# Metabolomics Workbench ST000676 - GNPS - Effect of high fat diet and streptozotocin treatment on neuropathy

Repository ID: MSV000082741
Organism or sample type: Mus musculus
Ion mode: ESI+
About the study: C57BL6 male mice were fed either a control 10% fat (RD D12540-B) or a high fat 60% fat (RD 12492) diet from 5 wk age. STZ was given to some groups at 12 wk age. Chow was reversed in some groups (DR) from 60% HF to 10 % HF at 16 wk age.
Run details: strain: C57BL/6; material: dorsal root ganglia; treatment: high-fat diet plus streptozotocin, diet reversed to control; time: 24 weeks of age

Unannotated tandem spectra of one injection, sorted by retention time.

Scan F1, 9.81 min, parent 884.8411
-----
494.5670:100
606.6621:5
849.8071:6
867.7090:4
884.8281:11
-----

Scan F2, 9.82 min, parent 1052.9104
-----
616.6049:11
634.6099:10
1034.9015:100
1052.9120:50
-----

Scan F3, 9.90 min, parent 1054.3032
-----
207.0360:1
221.0812:4
266.9977:2
281.0490:5
295.1060:4
341.0158:1
355.0704:9
369.1128:1
429.0929:6
489.0560:1
503.0922:3
503.1199:2
503.1370:1
508.5828:13
509.5879:9
510.5858:1
577.1202:2
634.6224:1
635.6067:2
652.6434:1
654.6448:1
1035.8518:3
1035.9205:10
1036.8661:1
1036.9070:4
1037.2463:1
1037.2823:1
1037.3297:1
1044.8752:4
1054.2950:100
-----

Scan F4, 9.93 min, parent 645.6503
-----
123.1173:6
197.0799:20
367.3477:5
508.5819:100
509.5937:19
585.4222:9
627.4687:9
627.6253:7
627.6428:29
627.6790:13
-----

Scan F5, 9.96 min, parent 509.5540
-----
57.0728:5
256.2997:26
257.3032:27
284.3309:27
285.3344:37
507.6916:8
507.9654:100
-----

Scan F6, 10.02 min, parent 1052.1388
-----
508.5820:100
633.6375:7
1033.9219:57
1052.1366:92
-----

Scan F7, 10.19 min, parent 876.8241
-----
574.4906:17
575.4941:45
576.5015:71
577.5063:100
578.5134:82
579.5162:54
580.5256:5
600.5129:8
601.5150:22
602.5131:46
603.5220:63
604.5229:61
605.5321:38
690.6507:4
691.6511:32
775.7498:4
841.7479:5
859.7531:62
-----

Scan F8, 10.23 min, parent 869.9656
-----
184.0693:51
207.9926:24
522.6100:100
523.5859:29
573.4661:30
591.6449:46
599.5024:77
601.5015:41
613.9006:31
630.6189:21
792.7239:59
835.7036:36
-----

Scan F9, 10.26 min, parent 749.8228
-----
102.1279:20
648.6993:100
662.7217:29
691.7591:5
749.8168:94
-----

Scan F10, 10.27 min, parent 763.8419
-----
88.1127:5
102.1286:7
116.1452:17
132.1338:4
184.0710:33
185.0730:7
616.6393:5
648.7014:13
662.7025:13
662.7268:20
676.7352:100
705.7627:26
746.7737:9
761.3300:4
-----

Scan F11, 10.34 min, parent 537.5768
-----
284.3310:31
285.3345:31
535.7244:8
535.9067:100
-----

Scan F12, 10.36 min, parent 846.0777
-----
184.0755:17
185.0782:5
536.6021:37
536.6281:17
536.6528:8
537.6139:14
547.4683:19
549.4814:29
573.4822:16
573.5012:11
575.5061:62
577.5345:8
601.5363:8
661.6182:100
785.6603:7
810.6960:10
827.8231:7
-----
